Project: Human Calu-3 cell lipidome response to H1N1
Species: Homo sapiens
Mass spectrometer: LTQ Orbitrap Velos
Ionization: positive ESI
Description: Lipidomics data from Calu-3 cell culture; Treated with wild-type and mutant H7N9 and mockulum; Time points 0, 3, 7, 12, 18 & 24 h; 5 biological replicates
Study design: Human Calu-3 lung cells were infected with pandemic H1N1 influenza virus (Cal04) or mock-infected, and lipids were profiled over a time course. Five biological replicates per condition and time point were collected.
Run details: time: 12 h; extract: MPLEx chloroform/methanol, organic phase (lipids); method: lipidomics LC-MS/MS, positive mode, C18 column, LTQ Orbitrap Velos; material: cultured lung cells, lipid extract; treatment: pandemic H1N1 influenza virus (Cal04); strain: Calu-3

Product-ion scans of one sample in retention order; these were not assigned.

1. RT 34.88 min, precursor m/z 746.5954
TALL [above 50% of base peak]: m/z 183.984
MEDIUM [15-50%]: m/z 605.585	728.636
SHORT [below 15%]: m/z 184.954	547.253	561.625	661.035	662.014	686.476	729.508

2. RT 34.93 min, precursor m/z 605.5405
TALL [above 50% of base peak]: m/z 399.199	587.394	588.368
MEDIUM [15-50%]: m/z 267.216	321.263	531.628	545.429	546.562	547.406	561.700

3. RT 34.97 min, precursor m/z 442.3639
TALL [above 50% of base peak]: m/z 424.322
MEDIUM [15-50%]: m/z 271.238	313.254	357.232	369.214	382.263	397.426	425.372
SHORT [below 15%]: m/z 270.217	379.149

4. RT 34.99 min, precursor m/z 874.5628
TALL [above 50% of base peak]: m/z 689.612
MEDIUM [15-50%]: m/z 787.586	856.780
SHORT [below 15%]: m/z 590.196	715.962	765.048	776.433	815.534	830.762	857.548

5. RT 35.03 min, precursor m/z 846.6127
TALL [above 50% of base peak]: m/z 661.675
MEDIUM [15-50%]: m/z 828.595
SHORT [below 15%]: m/z 628.499	707.540	759.486	783.829	787.046	787.784	801.897	810.756

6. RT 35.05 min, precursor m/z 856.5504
TALL [above 50% of base peak]: m/z 769.622
MEDIUM [15-50%]: m/z 184.043	572.293
SHORT [below 15%]: m/z 638.371	671.674	741.622	770.948	771.815	838.396	839.674

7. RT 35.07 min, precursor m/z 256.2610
TALL [above 50% of base peak]: m/z 221.239	238.221	239.157
MEDIUM [15-50%]: m/z 203.231
SHORT [below 15%]: m/z 97.128	175.103	182.104	214.130	214.967	220.236

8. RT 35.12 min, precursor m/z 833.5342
TALL [above 50% of base peak]: m/z 592.193	648.310
MEDIUM [15-50%]: m/z 704.392
SHORT [below 15%]: m/z 355.055	486.289	649.945	703.371	705.252	746.568

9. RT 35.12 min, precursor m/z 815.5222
TALL [above 50% of base peak]: m/z 184.071
SHORT [below 15%]: m/z 120.965	185.074	207.994	311.254	385.270	407.252	431.214	505.224	603.927

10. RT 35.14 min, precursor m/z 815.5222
TALL [above 50% of base peak]: m/z 431.250	505.249
MEDIUM [15-50%]: m/z 184.044	797.561
SHORT [below 15%]: m/z 407.369	630.630	717.532	755.774	756.715	798.561

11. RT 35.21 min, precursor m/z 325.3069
TALL [above 50% of base peak]: m/z 257.194	307.291
MEDIUM [15-50%]: m/z 235.269	265.051
SHORT [below 15%]: m/z 179.214	223.108	233.287	259.285	269.320	289.343

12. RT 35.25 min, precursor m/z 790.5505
TALL [above 50% of base peak]: m/z 605.672
MEDIUM [15-50%]: m/z 731.653	772.621	773.556
SHORT [below 15%]: m/z 184.055	508.459	591.482	706.511	729.529	730.792

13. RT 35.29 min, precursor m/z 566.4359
TALL [above 50% of base peak]: m/z 369.351
MEDIUM [15-50%]: m/z 548.532	549.469
SHORT [below 15%]: m/z 372.213	465.289	481.323	506.088	507.273	508.280	530.258

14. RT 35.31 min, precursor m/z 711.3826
TALL [above 50% of base peak]: m/z 653.452
MEDIUM [15-50%]: m/z 571.535	693.332	694.285
SHORT [below 15%]: m/z 590.606	613.047	626.217	636.997	651.018	676.238

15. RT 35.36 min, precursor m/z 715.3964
TALL [above 50% of base peak]: m/z 603.272	715.396
MEDIUM [15-50%]: m/z 547.210	659.333

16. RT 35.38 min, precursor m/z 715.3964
TALL [above 50% of base peak]: m/z 659.382
SHORT [below 15%]: m/z 603.316

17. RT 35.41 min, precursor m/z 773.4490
TALL [above 50% of base peak]: m/z 184.067
MEDIUM [15-50%]: m/z 185.032	434.216	571.396	713.355	714.518
SHORT [below 15%]: m/z 591.367	653.438	691.704	755.332

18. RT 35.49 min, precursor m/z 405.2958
TALL [above 50% of base peak]: m/z 261.121	275.028
MEDIUM [15-50%]: m/z 85.081	113.061	127.071	148.992	247.078	279.111	293.141	387.266

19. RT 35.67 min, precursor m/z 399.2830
TALL [above 50% of base peak]: m/z 299.121	381.341
MEDIUM [15-50%]: m/z 255.220
SHORT [below 15%]: m/z 128.993	199.001	273.251	339.248	363.329	382.224

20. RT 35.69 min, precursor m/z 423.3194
TALL [above 50% of base peak]: m/z 405.323
MEDIUM [15-50%]: m/z 363.242	406.361	414.824
SHORT [below 15%]: m/z 338.054	339.021	349.344	367.413	380.908	387.173

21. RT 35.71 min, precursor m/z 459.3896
TALL [above 50% of base peak]: m/z 403.322	441.378	442.434
MEDIUM [15-50%]: m/z 399.168
SHORT [below 15%]: m/z 307.373	339.295	374.044	401.054	450.130	451.046

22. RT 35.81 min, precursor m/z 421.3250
TALL [above 50% of base peak]: m/z 403.297
MEDIUM [15-50%]: m/z 154.930	295.156	301.256	361.235	365.421	385.321	404.261
SHORT [below 15%]: m/z 267.227	309.190

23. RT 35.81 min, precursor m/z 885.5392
TALL [above 50% of base peak]: m/z 184.071
MEDIUM [15-50%]: m/z 341.244	341.302
SHORT [below 15%]: m/z 106.885	185.074	283.015	285.220	592.001	642.469	798.498

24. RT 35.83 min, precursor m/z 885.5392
TALL [above 50% of base peak]: m/z 625.647
MEDIUM [15-50%]: m/z 341.300	867.550
SHORT [below 15%]: m/z 285.223	626.577	633.328	797.565	798.656	800.786	826.447

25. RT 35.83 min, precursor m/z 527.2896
TALL [above 50% of base peak]: m/z 123.046	143.051	161.061	175.113	395.212
MEDIUM [15-50%]: m/z 105.036	145.066	259.088	289.098	339.150

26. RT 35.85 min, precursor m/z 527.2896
TALL [above 50% of base peak]: m/z 289.072	321.118
MEDIUM [15-50%]: m/z 357.114	395.199	495.366
SHORT [below 15%]: m/z 259.070	413.198	439.293	509.360	510.402

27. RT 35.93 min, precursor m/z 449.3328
TALL [above 50% of base peak]: m/z 393.150	431.306
MEDIUM [15-50%]: m/z 364.058	433.229
SHORT [below 15%]: m/z 243.025	347.227	377.357	391.387	403.427	405.271

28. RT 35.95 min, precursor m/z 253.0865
TALL [above 50% of base peak]: m/z 194.950	210.956	235.187
MEDIUM [15-50%]: m/z 192.956
SHORT [below 15%]: m/z 168.924	174.998	197.198	207.213	217.071	225.205

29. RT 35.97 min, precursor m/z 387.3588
TALL [above 50% of base peak]: m/z 369.342
MEDIUM [15-50%]: m/z 233.243	287.264
SHORT [below 15%]: m/z 85.114	219.196	221.229	261.277	273.305	275.314	301.354

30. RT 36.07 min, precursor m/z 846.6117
TALL [above 50% of base peak]: m/z 661.710
MEDIUM [15-50%]: m/z 759.564	787.580	828.578
SHORT [below 15%]: m/z 663.490	701.397	748.707	786.943	802.475	829.596

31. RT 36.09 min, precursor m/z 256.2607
TALL [above 50% of base peak]: m/z 238.207	239.149
MEDIUM [15-50%]: m/z 196.202	197.124	220.150	221.191
SHORT [below 15%]: m/z 142.091	198.184	215.010	216.056

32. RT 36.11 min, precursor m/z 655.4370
TALL [above 50% of base peak]: m/z 599.417	638.397
MEDIUM [15-50%]: m/z 543.385	570.097	595.185	637.417
SHORT [below 15%]: m/z 371.218	449.294	536.549	610.452

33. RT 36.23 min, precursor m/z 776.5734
TALL [above 50% of base peak]: m/z 183.989	591.622	758.612
MEDIUM [15-50%]: m/z 184.958	635.577	717.578	759.578
SHORT [below 15%]: m/z 604.769	636.377	740.586

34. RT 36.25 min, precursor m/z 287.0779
TALL [above 50% of base peak]: m/z 176.995
MEDIUM [15-50%]: m/z 269.138
SHORT [below 15%]: m/z 109.149	143.150	203.107	211.095	215.102	227.111	245.123	270.127

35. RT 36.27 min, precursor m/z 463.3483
TALL [above 50% of base peak]: m/z 124.999	128.952	155.009	184.070	224.975	310.252
MEDIUM [15-50%]: m/z 131.845	322.201	342.815

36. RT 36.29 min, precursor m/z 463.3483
TALL [above 50% of base peak]: m/z 445.413	446.336
MEDIUM [15-50%]: m/z 378.186	389.280	403.190	404.395
SHORT [below 15%]: m/z 335.192	387.374	407.226	419.510

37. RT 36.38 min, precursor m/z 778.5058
TALL [above 50% of base peak]: m/z 184.041
MEDIUM [15-50%]: m/z 370.370	392.377	520.340	560.252	637.425	658.565	693.928	735.424	760.463

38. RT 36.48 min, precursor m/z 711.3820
TALL [above 50% of base peak]: m/z 653.265
MEDIUM [15-50%]: m/z 693.212
SHORT [below 15%]: m/z 586.555	613.517	626.298	635.365	651.376	667.464	675.339	694.582

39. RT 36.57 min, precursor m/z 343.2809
TALL [above 50% of base peak]: m/z 231.156	243.048	325.346
MEDIUM [15-50%]: m/z 119.073	240.222	269.208	283.094
SHORT [below 15%]: m/z 211.045	284.940	287.130

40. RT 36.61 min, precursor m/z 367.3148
TALL [above 50% of base peak]: m/z 309.041	340.051
MEDIUM [15-50%]: m/z 349.269
SHORT [below 15%]: m/z 117.131	233.128	307.165	321.170	325.369	331.308	350.161

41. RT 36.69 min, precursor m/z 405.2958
TALL [above 50% of base peak]: m/z 261.084	275.075	387.235
MEDIUM [15-50%]: m/z 113.122	127.056	141.054	148.928	247.109	289.172	345.314

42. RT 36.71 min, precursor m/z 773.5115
TALL [above 50% of base peak]: m/z 184.014	755.563
MEDIUM [15-50%]: m/z 185.078	675.442	714.630	715.366	730.711	746.436
SHORT [below 15%]: m/z 688.468	713.571

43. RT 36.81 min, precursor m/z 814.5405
TALL [above 50% of base peak]: m/z 184.138	629.649	756.748	796.532	797.624
MEDIUM [15-50%]: m/z 608.701	716.731	726.557	729.518	755.571

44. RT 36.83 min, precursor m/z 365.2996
TALL [above 50% of base peak]: m/z 347.239
SHORT [below 15%]: m/z 123.139	169.108	195.124	248.215	305.164	307.222	320.897	329.271	348.365

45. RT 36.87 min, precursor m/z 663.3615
TALL [above 50% of base peak]: m/z 184.071	605.308
SHORT [below 15%]: m/z 109.100	185.075	495.261	527.292	551.322

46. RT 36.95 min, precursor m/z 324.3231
TALL [above 50% of base peak]: m/z 306.175	307.230
MEDIUM [15-50%]: m/z 212.012	261.030
SHORT [below 15%]: m/z 198.129	207.227	262.164	265.195	281.892	289.325

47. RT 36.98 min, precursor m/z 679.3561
TALL [above 50% of base peak]: m/z 184.071
MEDIUM [15-50%]: m/z 133.085
SHORT [below 15%]: m/z 112.070	185.075	291.231	402.145	466.383	511.353	555.757	621.298

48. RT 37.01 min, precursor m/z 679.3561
TALL [above 50% of base peak]: m/z 661.392	662.460
MEDIUM [15-50%]: m/z 184.077	619.008	621.320
SHORT [below 15%]: m/z 494.361	549.457	572.241	594.244	636.506

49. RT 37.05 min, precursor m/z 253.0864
TALL [above 50% of base peak]: m/z 194.968	211.001	235.103
MEDIUM [15-50%]: m/z 192.922	217.146
SHORT [below 15%]: m/z 137.061	169.062	176.991	196.144	207.194

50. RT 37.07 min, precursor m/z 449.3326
TALL [above 50% of base peak]: m/z 431.173
MEDIUM [15-50%]: m/z 389.286	393.172	432.230
SHORT [below 15%]: m/z 308.245	363.901	391.246	403.388	405.153	413.219

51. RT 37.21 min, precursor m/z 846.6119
TALL [above 50% of base peak]: m/z 661.735
MEDIUM [15-50%]: m/z 759.514	787.599	828.473
SHORT [below 15%]: m/z 510.461	562.487	706.099	761.390	811.174	837.493

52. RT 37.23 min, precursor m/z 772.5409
TALL [above 50% of base peak]: m/z 183.980
MEDIUM [15-50%]: m/z 713.565	754.557	755.614	772.539
SHORT [below 15%]: m/z 504.266	589.411	674.343	687.113	729.455

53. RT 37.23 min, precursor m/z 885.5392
TALL [above 50% of base peak]: m/z 184.071
MEDIUM [15-50%]: m/z 798.493
SHORT [below 15%]: m/z 134.906	150.150	185.074	234.785	283.016	341.243	341.301	580.751

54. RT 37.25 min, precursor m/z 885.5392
TALL [above 50% of base peak]: m/z 625.546
SHORT [below 15%]: m/z 341.321	797.787	798.598	799.636	800.485	811.483	826.571	867.560	868.621

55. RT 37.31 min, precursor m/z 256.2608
TALL [above 50% of base peak]: m/z 238.180	239.133
MEDIUM [15-50%]: m/z 200.141
SHORT [below 15%]: m/z 169.120	180.196	181.058	199.133	211.159	212.041	221.245

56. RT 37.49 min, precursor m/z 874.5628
TALL [above 50% of base peak]: m/z 689.673
MEDIUM [15-50%]: m/z 787.549	789.562	856.601
SHORT [below 15%]: m/z 563.306	590.156	786.935	788.373	815.562	865.027

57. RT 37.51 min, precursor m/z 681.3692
TALL [above 50% of base peak]: m/z 184.071	621.302
MEDIUM [15-50%]: m/z 262.247	681.362
SHORT [below 15%]: m/z 146.981	185.073	289.728	348.336	390.929	500.569

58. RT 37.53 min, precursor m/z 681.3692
TALL [above 50% of base peak]: m/z 621.300
MEDIUM [15-50%]: m/z 663.423
SHORT [below 15%]: m/z 184.018	486.961	561.298	583.614	596.021	597.210	639.040	664.453

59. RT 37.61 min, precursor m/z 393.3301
TALL [above 50% of base peak]: m/z 149.044	281.189	375.332
MEDIUM [15-50%]: m/z 149.986	150.963	155.037	263.123	280.154	333.279	349.321

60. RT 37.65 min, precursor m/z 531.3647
TALL [above 50% of base peak]: m/z 488.206	513.540
MEDIUM [15-50%]: m/z 383.350	385.286	470.188	471.288	473.439	496.509	514.587	522.530

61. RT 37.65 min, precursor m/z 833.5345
TALL [above 50% of base peak]: m/z 184.071
MEDIUM [15-50%]: m/z 746.472
SHORT [below 15%]: m/z 185.074	219.171	495.252	540.440	545.226	568.247	748.978	799.172

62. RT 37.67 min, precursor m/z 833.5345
TALL [above 50% of base peak]: m/z 746.073	746.725
MEDIUM [15-50%]: m/z 229.821	355.263	577.237	770.506	773.741	789.502	803.492	806.508

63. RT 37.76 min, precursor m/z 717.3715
TALL [above 50% of base peak]: m/z 699.277
MEDIUM [15-50%]: m/z 184.023	556.148	610.886	619.510	644.357	657.465	658.150	698.530	708.646

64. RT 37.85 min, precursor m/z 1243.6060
TALL [above 50% of base peak]: m/z 622.330
MEDIUM [15-50%]: m/z 621.387	623.305
SHORT [below 15%]: m/z 510.201	565.921	567.348	1033.808	1115.525	1179.080	1226.082

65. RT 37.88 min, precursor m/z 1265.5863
TALL [above 50% of base peak]: m/z 643.369	644.353	645.295

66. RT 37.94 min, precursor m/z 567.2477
TALL [above 50% of base peak]: m/z 511.186
MEDIUM [15-50%]: m/z 510.200	567.248
SHORT [below 15%]: m/z 272.162	273.250	335.203	337.207	377.094	378.085	379.230

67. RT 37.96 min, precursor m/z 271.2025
TALL [above 50% of base peak]: m/z 159.058	215.029
MEDIUM [15-50%]: m/z 201.122
SHORT [below 15%]: m/z 187.079	213.160	216.182

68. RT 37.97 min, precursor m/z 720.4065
TALL [above 50% of base peak]: m/z 184.101	301.174	703.319
MEDIUM [15-50%]: m/z 349.316	435.305	660.597	704.370
SHORT [below 15%]: m/z 367.184	473.578	479.794

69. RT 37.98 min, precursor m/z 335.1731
TALL [above 50% of base peak]: m/z 279.077
MEDIUM [15-50%]: m/z 222.971	243.133	271.132
SHORT [below 15%]: m/z 213.180	215.151	277.131	281.180	283.153	305.004

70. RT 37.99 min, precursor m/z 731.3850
TALL [above 50% of base peak]: m/z 393.318	453.998	474.361	643.464	672.391	712.462
MEDIUM [15-50%]: m/z 183.919	585.748	618.272	650.350

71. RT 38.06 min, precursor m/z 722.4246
TALL [above 50% of base peak]: m/z 254.185	637.126	666.389	677.558	705.391
MEDIUM [15-50%]: m/z 183.988	301.215	496.426	663.357	706.273

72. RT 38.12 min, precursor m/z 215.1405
TALL [above 50% of base peak]: m/z 197.236
MEDIUM [15-50%]: m/z 145.029	155.113	157.172

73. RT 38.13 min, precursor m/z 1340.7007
TALL [above 50% of base peak]: m/z 719.307	720.319
SHORT [below 15%]: m/z 325.033	659.254	660.347	988.251	998.299	1255.390	1332.647	1340.705

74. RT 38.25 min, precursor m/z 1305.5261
TALL [above 50% of base peak]: m/z 685.223
MEDIUM [15-50%]: m/z 684.227
SHORT [below 15%]: m/z 669.190	683.223	1305.518

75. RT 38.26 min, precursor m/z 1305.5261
TALL [above 50% of base peak]: m/z 685.226
MEDIUM [15-50%]: m/z 683.250	684.307
SHORT [below 15%]: m/z 669.228

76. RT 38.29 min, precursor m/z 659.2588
TALL [above 50% of base peak]: m/z 321.340
MEDIUM [15-50%]: m/z 247.294	265.215	293.257	338.127	538.511	623.365	641.594
SHORT [below 15%]: m/z 460.359	642.561

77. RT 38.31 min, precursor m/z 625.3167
TALL [above 50% of base peak]: m/z 569.332
MEDIUM [15-50%]: m/z 436.219	437.291	512.258	513.241	568.378
SHORT [below 15%]: m/z 273.301	338.281	352.171	435.179

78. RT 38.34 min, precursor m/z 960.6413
TALL [above 50% of base peak]: m/z 621.366	622.474	623.558	938.200
MEDIUM [15-50%]: m/z 625.464	874.729	876.207	905.643	927.970	941.613

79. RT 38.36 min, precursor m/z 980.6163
TALL [above 50% of base peak]: m/z 643.303
MEDIUM [15-50%]: m/z 429.053	895.329	963.030	980.607
SHORT [below 15%]: m/z 716.521	864.519	893.678	948.492	953.652

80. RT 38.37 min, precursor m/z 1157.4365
TALL [above 50% of base peak]: m/z 685.222
MEDIUM [15-50%]: m/z 669.190	684.227
SHORT [below 15%]: m/z 317.052	481.072	629.160	668.194	683.225

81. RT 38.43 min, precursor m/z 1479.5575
TALL [above 50% of base peak]: m/z 709.116	777.301	877.335	1418.094
MEDIUM [15-50%]: m/z 666.873	893.508	940.782	1017.770	1350.113	1421.882

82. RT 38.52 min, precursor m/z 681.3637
TALL [above 50% of base peak]: m/z 324.154	621.330	622.307
MEDIUM [15-50%]: m/z 283.344	353.187	496.425	583.550	594.338	663.349	664.686

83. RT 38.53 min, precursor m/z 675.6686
TALL [above 50% of base peak]: m/z 184.071
SHORT [below 15%]: m/z 185.075	202.039	204.036	246.863	338.341	492.517	565.226	610.719	616.461

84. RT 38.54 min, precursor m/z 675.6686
TALL [above 50% of base peak]: m/z 533.444	618.551	619.250	632.821	657.451
MEDIUM [15-50%]: m/z 524.170	547.461	603.427	616.542	617.295

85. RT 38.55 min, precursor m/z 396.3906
TALL [above 50% of base peak]: m/z 223.047
MEDIUM [15-50%]: m/z 336.211	378.272
SHORT [below 15%]: m/z 139.017	192.148	205.202	311.181	353.997	363.957	379.276

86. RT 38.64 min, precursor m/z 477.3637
TALL [above 50% of base peak]: m/z 459.466	460.464
MEDIUM [15-50%]: m/z 395.193	416.428	420.788	433.310	477.369
SHORT [below 15%]: m/z 184.024	357.247	417.367

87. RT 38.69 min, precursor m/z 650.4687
TALL [above 50% of base peak]: m/z 183.966
MEDIUM [15-50%]: m/z 590.418
SHORT [below 15%]: m/z 281.292	334.260	573.540	594.214	607.193	608.068	626.878	628.864

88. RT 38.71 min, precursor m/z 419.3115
TALL [above 50% of base peak]: m/z 127.089	275.106
MEDIUM [15-50%]: m/z 293.153
SHORT [below 15%]: m/z 85.106	141.135	149.012	261.069	289.191	401.281

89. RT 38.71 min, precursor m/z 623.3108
TALL [above 50% of base peak]: m/z 623.309
SHORT [below 15%]: m/z 147.115	148.118	244.994	378.091	379.094	433.149	434.151	435.154	511.186

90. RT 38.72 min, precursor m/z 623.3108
TALL [above 50% of base peak]: m/z 567.302	623.315
MEDIUM [15-50%]: m/z 435.255	511.158
SHORT [below 15%]: m/z 335.090	336.160	433.191	434.208	510.206	566.281

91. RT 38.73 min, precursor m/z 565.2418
TALL [above 50% of base peak]: m/z 509.183
MEDIUM [15-50%]: m/z 335.225	547.404
SHORT [below 15%]: m/z 215.156	241.211	271.199	279.052	424.378	453.185	546.364

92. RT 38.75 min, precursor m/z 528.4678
TALL [above 50% of base peak]: m/z 470.454	511.430
MEDIUM [15-50%]: m/z 444.277	469.145	504.400	510.439
SHORT [below 15%]: m/z 353.324	416.013	455.903	468.374

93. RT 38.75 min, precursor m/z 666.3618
TALL [above 50% of base peak]: m/z 621.302
MEDIUM [15-50%]: m/z 223.049	279.111	433.149	453.117	509.178
SHORT [below 15%]: m/z 215.140	271.202	335.173	377.086

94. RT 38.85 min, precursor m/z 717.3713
TALL [above 50% of base peak]: m/z 184.071	219.171
MEDIUM [15-50%]: m/z 217.156
SHORT [below 15%]: m/z 120.964	163.110	177.089	179.104	285.239	313.270	482.185

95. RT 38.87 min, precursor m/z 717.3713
TALL [above 50% of base peak]: m/z 217.140	405.310	433.289	482.322	522.369	699.487	700.469
MEDIUM [15-50%]: m/z 219.165	503.374	588.293

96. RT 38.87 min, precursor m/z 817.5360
TALL [above 50% of base peak]: m/z 184.071	219.172
MEDIUM [15-50%]: m/z 120.965	163.109	337.269	339.285	383.252	481.226
SHORT [below 15%]: m/z 185.075	381.237

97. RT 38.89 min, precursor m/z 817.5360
TALL [above 50% of base peak]: m/z 481.220	576.312	632.322
MEDIUM [15-50%]: m/z 457.278	479.373	688.510
SHORT [below 15%]: m/z 219.192	759.000	799.726	800.790

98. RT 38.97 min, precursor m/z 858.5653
TALL [above 50% of base peak]: m/z 184.007	673.576	771.587	840.356
MEDIUM [15-50%]: m/z 522.057	598.635	772.827	798.574	799.556	834.271

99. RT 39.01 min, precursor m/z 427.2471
TALL [above 50% of base peak]: m/z 269.193
MEDIUM [15-50%]: m/z 129.022	178.979	247.047	261.026	287.206	329.123
SHORT [below 15%]: m/z 111.030	141.122	409.306

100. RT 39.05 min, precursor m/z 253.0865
TALL [above 50% of base peak]: m/z 195.045	210.935	235.165
MEDIUM [15-50%]: m/z 59.079	192.968	207.221	217.237
SHORT [below 15%]: m/z 151.088	169.167	176.944

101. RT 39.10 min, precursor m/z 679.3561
TALL [above 50% of base peak]: m/z 661.603
MEDIUM [15-50%]: m/z 184.068	292.345	619.427	620.879	660.717	662.496
SHORT [below 15%]: m/z 539.309	603.374	609.617

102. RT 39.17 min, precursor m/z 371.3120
TALL [above 50% of base peak]: m/z 259.137
MEDIUM [15-50%]: m/z 128.977	146.977	241.096	328.961	355.103
SHORT [below 15%]: m/z 110.999	311.043	353.152	354.190

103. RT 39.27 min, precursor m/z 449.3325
TALL [above 50% of base peak]: m/z 393.108
MEDIUM [15-50%]: m/z 350.420	363.880	413.416	431.202	432.206
SHORT [below 15%]: m/z 361.424	375.028	393.904	405.145

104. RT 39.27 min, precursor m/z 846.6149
TALL [above 50% of base peak]: m/z 184.071
MEDIUM [15-50%]: m/z 663.486
SHORT [below 15%]: m/z 264.266	384.239	423.866	435.061	519.826	644.978	725.713	773.506

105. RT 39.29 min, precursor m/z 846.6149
TALL [above 50% of base peak]: m/z 661.717	787.603	828.675
MEDIUM [15-50%]: m/z 759.605	829.572
SHORT [below 15%]: m/z 409.955	601.700	628.471	761.364	804.041

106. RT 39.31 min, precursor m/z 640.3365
TALL [above 50% of base peak]: m/z 622.337
MEDIUM [15-50%]: m/z 280.290	361.185	440.104	487.381	518.270	583.321	584.278	596.498	623.476

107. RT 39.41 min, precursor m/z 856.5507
TALL [above 50% of base peak]: m/z 184.071
MEDIUM [15-50%]: m/z 769.464
SHORT [below 15%]: m/z 124.998	283.015	284.019	574.479

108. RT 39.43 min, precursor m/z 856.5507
TALL [above 50% of base peak]: m/z 769.524
MEDIUM [15-50%]: m/z 183.986	283.046	596.472	671.551	771.717	797.679	838.674
SHORT [below 15%]: m/z 574.437	800.492

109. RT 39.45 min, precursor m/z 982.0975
TALL [above 50% of base peak]: m/z 965.166
MEDIUM [15-50%]: m/z 501.144	919.441	938.693	964.418
SHORT [below 15%]: m/z 429.468	862.793	895.694	922.621	946.798

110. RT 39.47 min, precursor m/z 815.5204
TALL [above 50% of base peak]: m/z 459.275	461.177	463.262
MEDIUM [15-50%]: m/z 184.006	460.236	461.924	477.303	630.542	730.647	797.598

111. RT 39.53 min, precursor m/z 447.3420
TALL [above 50% of base peak]: m/z 289.270	429.314	431.158
MEDIUM [15-50%]: m/z 141.064	307.164	345.310	365.661	366.675	402.794	439.186

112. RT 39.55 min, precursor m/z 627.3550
TALL [above 50% of base peak]: m/z 429.244	505.339
MEDIUM [15-50%]: m/z 221.103	325.260	341.323	567.405	609.483
SHORT [below 15%]: m/z 542.094	549.392	610.343

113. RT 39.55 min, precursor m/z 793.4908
TALL [above 50% of base peak]: m/z 120.965	335.254	337.270	339.285	455.212
MEDIUM [15-50%]: m/z 184.071	336.062	357.236	457.227	459.243

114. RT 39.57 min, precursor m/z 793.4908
TALL [above 50% of base peak]: m/z 455.209	457.219	459.317
MEDIUM [15-50%]: m/z 784.090
SHORT [below 15%]: m/z 336.118	357.225	431.267	483.300	734.598	775.560

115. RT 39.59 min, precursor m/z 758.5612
TALL [above 50% of base peak]: m/z 184.023
MEDIUM [15-50%]: m/z 280.978	429.129	503.147	673.632	699.529	740.507
SHORT [below 15%]: m/z 341.056	504.234	672.951

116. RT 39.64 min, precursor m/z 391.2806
TALL [above 50% of base peak]: m/z 148.930	279.116
MEDIUM [15-50%]: m/z 113.052	166.957	260.968
SHORT [below 15%]: m/z 71.096	251.049	373.284

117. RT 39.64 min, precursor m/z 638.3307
TALL [above 50% of base peak]: m/z 582.238
MEDIUM [15-50%]: m/z 526.177
SHORT [below 15%]: m/z 103.850	235.130	393.078	394.087	436.153	440.109	525.170	581.224

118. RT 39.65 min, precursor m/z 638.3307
TALL [above 50% of base peak]: m/z 582.376	621.391
MEDIUM [15-50%]: m/z 581.375
SHORT [below 15%]: m/z 564.803	580.412	620.498	629.705
